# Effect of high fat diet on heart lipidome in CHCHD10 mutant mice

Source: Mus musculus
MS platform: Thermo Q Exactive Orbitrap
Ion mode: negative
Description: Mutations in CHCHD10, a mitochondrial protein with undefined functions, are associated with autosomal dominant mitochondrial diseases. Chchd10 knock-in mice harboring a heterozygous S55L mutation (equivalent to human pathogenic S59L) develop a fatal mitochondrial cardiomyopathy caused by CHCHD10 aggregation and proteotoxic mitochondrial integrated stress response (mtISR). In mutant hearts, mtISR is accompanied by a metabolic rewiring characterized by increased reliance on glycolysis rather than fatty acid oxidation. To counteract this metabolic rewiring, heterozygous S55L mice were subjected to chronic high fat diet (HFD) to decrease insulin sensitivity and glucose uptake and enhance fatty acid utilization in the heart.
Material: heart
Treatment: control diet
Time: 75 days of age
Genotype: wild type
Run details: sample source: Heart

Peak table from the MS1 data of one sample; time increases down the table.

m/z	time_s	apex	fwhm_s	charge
694.994	372	1.4e5	39	-
1093.622	372	1.3e5	7	1
584.358	372	1.3e5	8	-
1135.586	372	9.9e4	5	-
600.287	372	9.5e4	10	-
435.252	372	8.7e4	8	-
820.517	372	7.5e4	10	-
641.283	372	7.1e4	8	-
708.244	372	5.9e4	8	-
1110.610	372	5.3e4	6	-
677.281	372	5.1e4	10	-
528.310	373	4.3e5	8	1
660.290	373	2.7e5	12	1
598.289	373	2.3e5	10	-
738.277	373	2.0e5	10	1
693.297	373	1.5e5	9	-
654.311	373	1.3e5	9	-
760.268	373	1.0e5	9	-
1239.627	373	9.6e4	6	1
666.277	373	8.4e4	10	-
619.340	373	8.1e4	7	-
753.242	373	7.5e4	9	-
640.256	373	7.4e4	8	-
628.348	373	7.1e4	9	-
728.277	373	6.6e4	10	-
1178.597	373	5.4e4	7	-
744.294	374	1.7e5	12	-
841.388	374	8.3e4	9	-
727.265	374	7.3e4	9	-
271.228	374	5.2e4	14	-
269.212	375	5.3e5	8	1
337.199	375	6.8e4	5	-
1120.694	375	6.2e4	7	-
695.996	375	4.6e4	14	-
1136.710	376	2.6e5	6	1
1085.713	376	1.8e5	6	1
325.275	376	1.6e5	12	-
1204.698	376	8.8e4	6	1
718.316	376	8.2e4	6	-
1153.696	376	6.4e4	6	-
354.190	376	6.3e4	6	-
639.345	378	1.8e5	7	1
771.337	378	1.2e5	9	1
1100.775	378	7.1e4	6	-
554.329	378	7.1e4	7	-
1237.757	378	6.9e4	6	-
793.326	378	5.8e4	6	1
1152.690	378	5.3e4	7	-
617.416	378	5.3e4	6	-
614.346	378	4.8e4	10	-
563.362	379	6.0e5	8	1
1094.739	379	5.7e5	7	1
625.362	379	3.6e5	10	1
484.332	379	3.3e5	7	-
657.352	379	2.4e5	9	-
1169.769	379	2.3e5	7	1
703.350	379	2.1e5	8	1
1162.726	379	2.1e5	7	1
1013.730	379	2.0e5	6	1
658.369	379	1.7e5	9	1
640.372	379	1.3e5	8	-
721.321	379	1.2e5	8	1
1118.771	379	1.2e5	6	-
777.352	379	1.1e5	8	1
725.340	379	1.0e5	8	-
1091.753	379	8.4e4	5	-
726.354	379	7.4e4	8	-
589.375	379	7.2e4	7	-
661.407	379	5.4e4	7	-
1186.754	379	5.1e4	5	-
562.355	379	5.0e4	6	-
674.438	379	4.4e4	6	-
583.336	380	4.8e5	9	1
506.325	380	4.3e5	8	1
709.366	380	3.8e5	9	1
548.302	380	2.7e5	9	1
556.319	380	2.5e5	8	-
592.362	380	2.2e5	8	1
1006.686	380	1.7e5	5	1
521.283	380	1.5e5	7	1
693.349	380	1.5e5	9	1
631.350	380	1.3e5	9	1
1087.693	380	1.2e5	7	1
696.304	380	1.1e5	9	1
497.288	380	1.1e5	8	-
1111.729	380	1.0e5	6	1
599.296	380	9.5e4	15	-
719.316	380	8.4e4	9	-
512.363	380	7.3e4	5	-
571.378	380	6.5e4	9	-
702.321	381	2.2e5	9	1
650.307	381	1.1e5	9	-
558.314	381	8.6e4	6	-
686.304	381	7.7e4	8	-
236.105	381	6.6e4	37	-
309.171	381	6.2e4	6	-
764.292	381	5.9e4	9	-
483.290	381	5.0e4	6	-
980.671	382	3.4e5	7	1
973.627	382	2.3e5	6	1
